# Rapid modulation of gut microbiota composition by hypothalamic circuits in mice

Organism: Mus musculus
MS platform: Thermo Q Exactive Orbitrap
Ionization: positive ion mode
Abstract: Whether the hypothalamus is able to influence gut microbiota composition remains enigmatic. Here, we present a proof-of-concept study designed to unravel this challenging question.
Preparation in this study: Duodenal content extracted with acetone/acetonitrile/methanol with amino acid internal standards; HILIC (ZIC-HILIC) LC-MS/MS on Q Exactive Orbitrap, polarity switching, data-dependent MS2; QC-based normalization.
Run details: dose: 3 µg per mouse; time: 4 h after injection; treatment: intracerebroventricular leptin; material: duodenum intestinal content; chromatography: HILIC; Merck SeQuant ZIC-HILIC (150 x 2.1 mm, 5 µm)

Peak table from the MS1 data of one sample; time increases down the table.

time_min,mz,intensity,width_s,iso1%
0.10,60.0810,3.2e5,16,-
0.16,96.0637,3.5e5,16,-
0.16,81.0421,8.9e4,35,-
0.16,744.5533,5.0e4,42,-
0.27,200.1029,3.3e4,46,-
0.32,212.0950,6.4e4,45,-
0.38,62.0603,2.9e5,46,-
0.38,152.0703,6.3e4,16,-
0.38,768.5523,4.3e4,45,67
0.38,355.3395,3.3e4,70,-
0.43,105.0423,1.0e6,43,-
0.43,64.0160,9.0e5,43,-
0.43,123.0995,5.0e4,23,-
0.43,131.0814,3.8e4,55,-
0.43,242.1497,3.5e4,52,-
0.48,84.0807,1.8e6,42,-
0.48,408.3105,1.3e5,52,-
0.48,95.0562,4.7e4,52,-
0.54,82.0527,8.6e4,36,-
0.59,282.2788,7.9e4,49,-
0.59,123.0996,5.8e4,16,-
0.59,95.0635,5.0e4,50,-
0.59,228.1342,3.1e4,29,-
0.59,156.0767,3.1e4,46,-
0.59,160.0968,3.1e4,46,-
0.65,74.0964,1.0e6,16,-
0.65,72.0808,8.1e5,23,-
0.65,60.0810,3.7e5,29,-
0.65,83.0398,1.6e5,36,-
0.65,306.2788,9.7e4,49,-
0.65,133.0607,3.5e4,48,-
0.70,348.3103,3.1e4,46,-
0.76,269.1071,3.6e4,33,-
0.92,369.3512,1.2e6,13,29
0.92,228.1957,1.0e6,17,-
0.92,372.3103,3.1e5,13,-
0.98,171.1491,9.8e5,10,-
0.98,180.1018,8.1e5,10,-
0.98,210.1125,5.8e5,10,-
0.98,139.1118,4.7e5,10,-
0.98,168.1019,4.5e5,17,-
0.98,179.0637,4.0e5,17,-
0.98,324.2894,3.6e5,14,-
0.98,300.2895,3.2e5,20,-
0.98,212.1281,3.2e5,10,-
0.98,251.1851,3.1e5,17,-
0.98,335.2212,2.7e5,17,-
0.98,239.1641,1.9e5,17,-
0.98,389.2546,1.4e5,13,-
0.98,326.3050,1.2e5,17,-
0.98,223.1691,1.1e5,17,-
0.98,175.1314,6.2e4,43,-
0.98,200.1645,6.0e4,27,-
0.98,240.1438,5.7e4,37,-
1.04,60.0447,9.0e5,14,-
1.04,501.3075,7.7e5,10,-
1.04,130.0499,6.5e5,14,-
1.04,61.0399,5.3e5,17,-
1.04,291.1699,4.9e5,10,-
1.04,424.3048,3.3e5,17,-
1.04,358.2330,3.0e5,10,-
1.04,432.2817,2.3e5,14,-
1.04,746.5675,2.0e5,10,-
1.04,285.2169,1.9e5,27,-
1.04,718.5373,1.9e5,14,-
1.04,229.1544,1.7e5,20,-
1.04,520.3315,1.7e5,20,-
1.04,144.0655,1.6e5,14,-
1.04,872.7685,1.3e5,17,-
1.04,480.2775,1.2e5,24,-
1.04,132.0655,1.1e5,14,-
1.04,181.0719,6.6e4,46,-
1.04,199.1077,6.3e4,20,-
1.04,564.3581,5.9e4,53,-
1.04,165.1122,5.6e4,24,-
1.09,427.2911,1.1e6,10,-
1.09,210.1487,1.0e6,17,-
1.09,413.2753,4.3e5,14,-
1.09,314.2068,3.1e5,14,-
1.09,399.2598,2.5e5,14,-
1.09,208.1331,1.7e5,24,-
1.09,439.2912,1.6e5,10,-
1.09,344.2176,1.6e5,14,-
1.09,181.1334,1.3e5,24,-
1.09,335.1962,1.1e5,20,-
1.09,300.1916,9.6e4,14,-
1.09,151.0697,9.4e4,21,-
1.09,182.1175,7.3e4,31,-
1.09,874.7825,7.2e4,17,-
1.09,156.1019,7.1e4,40,-
1.09,81.0256,4.5e4,24,-
1.15,215.1388,1.5e6,14,-
1.15,201.1232,1.3e6,14,-
1.15,219.0796,9.4e5,14,-
1.15,136.1120,4.7e5,10,-
1.15,144.1019,4.2e5,17,-
1.15,112.0757,3.8e5,34,-
1.15,307.1648,3.1e5,14,-
1.15,385.2441,3.1e5,14,-
1.15,192.1052,8.4e4,14,-
1.15,167.1178,7.7e4,20,-
1.15,110.0600,5.6e4,60,-
1.15,116.1070,5.3e4,20,-
1.21,533.3251,1.5e6,17,29
1.21,88.0393,9.2e5,23,-
1.21,122.0964,7.4e5,27,8
1.21,174.1276,2.7e5,27,-
1.21,123.0851,2.4e5,14,-
1.21,114.0913,2.2e5,30,-
1.21,337.2368,1.8e5,17,-
1.21,217.1181,1.7e5,14,-
1.21,150.0913,1.7e5,10,-
1.21,393.1511,1.6e5,17,-
1.21,128.1069,1.3e5,40,-
1.21,166.1225,8.9e4,17,-
1.21,152.0819,8.0e4,20,-
1.21,502.4978,6.7e4,83,-
1.21,294.2272,6.5e4,83,-
1.21,139.0502,5.6e4,30,-
1.21,103.9551,5.5e4,20,-
1.21,222.1487,5.5e4,30,-
1.26,86.0600,6.4e5,23,-
1.26,62.0603,3.0e5,30,-
1.26,146.0964,2.5e5,13,-
1.26,71.0605,2.4e5,14,-
1.26,516.2982,2.1e5,20,-
1.26,514.2830,1.1e5,20,-
1.26,108.0808,8.9e4,20,-
1.26,112.0869,6.2e4,13,-
1.26,150.1277,6.1e4,14,-
1.32,305.1855,7.1e5,10,-
1.32,158.0963,6.6e5,13,-
1.32,222.1335,5.0e5,10,-
1.32,268.1540,4.8e5,13,-
1.32,256.1540,4.6e5,30,-
1.32,180.1017,4.5e5,13,-
1.32,228.1592,4.0e5,23,-
1.32,60.0810,4.0e5,138,-
1.32,227.1388,3.6e5,13,-
1.32,371.2423,2.7e5,17,-
1.32,339.2525,2.3e5,13,-
1.32,353.2318,2.3e5,13,-
1.32,196.0967,2.1e5,20,-
1.32,389.2539,2.0e5,23,-
1.32,126.0913,1.9e5,47,-
1.32,375.2734,1.6e5,13,-
1.32,214.1436,1.2e5,20,-
1.32,144.0807,1.0e5,23,-
1.32,154.1225,5.4e4,17,-
1.37,242.1383,1.3e6,10,-
1.37,174.1124,3.3e5,10,-
1.37,129.1020,1.5e5,46,-
1.37,284.1489,1.1e5,20,-
1.37,92.0368,4.4e4,20,-
1.37,99.0552,4.0e4,17,-
1.43,116.0706,1.9e6,138,-
1.43,151.0964,9.3e5,33,-
1.43,137.0457,8.5e5,56,-
1.43,72.0808,8.2e5,37,-
1.43,168.1229,7.6e5,33,-
1.43,346.1786,6.8e5,13,-
1.43,258.1696,5.2e5,20,-
1.43,64.0160,4.6e5,13,-
1.43,105.0423,4.2e5,16,-
1.43,98.0600,3.7e5,135,-
1.43,76.0393,3.7e5,83,-
1.43,186.1123,2.5e5,10,-
1.43,79.9897,2.3e5,23,-
1.43,374.1988,1.6e5,16,-
1.43,170.1174,1.3e5,53,-
1.43,134.0811,8.4e4,46,-
1.48,160.0967,1.7e6,13,-
1.48,256.1751,1.6e6,16,-
1.48,455.3221,1.3e6,13,-
1.48,239.1485,1.1e6,16,-
1.48,376.1894,1.1e6,10,-
1.48,424.3051,9.1e5,16,31
1.48,60.0446,9.0e5,39,-
1.48,300.2012,6.6e5,13,-
1.48,231.1336,6.4e5,13,-
1.48,212.1279,6.0e5,16,-
1.48,244.1540,5.9e5,23,-
1.48,392.2175,5.2e5,13,-
1.48,445.2471,3.6e5,16,-
1.48,402.2413,3.5e5,16,-
1.48,390.2049,3.0e5,16,-
1.48,146.0811,2.8e5,13,-
1.48,144.0655,2.0e5,16,-
1.48,80.0494,1.5e5,33,-
1.48,459.2629,1.5e5,16,-
1.48,101.0709,1.4e5,16,-
1.48,164.0375,1.3e5,16,-
1.48,142.0861,1.3e5,16,-
1.48,517.3025,1.1e5,26,-
1.54,164.0817,1.8e6,16,-
1.54,426.3209,1.6e6,16,-
1.54,119.0605,1.4e6,13,-
1.54,79.0412,1.3e6,13,-
1.54,132.0655,9.8e5,10,-
1.54,400.3234,4.5e5,16,-
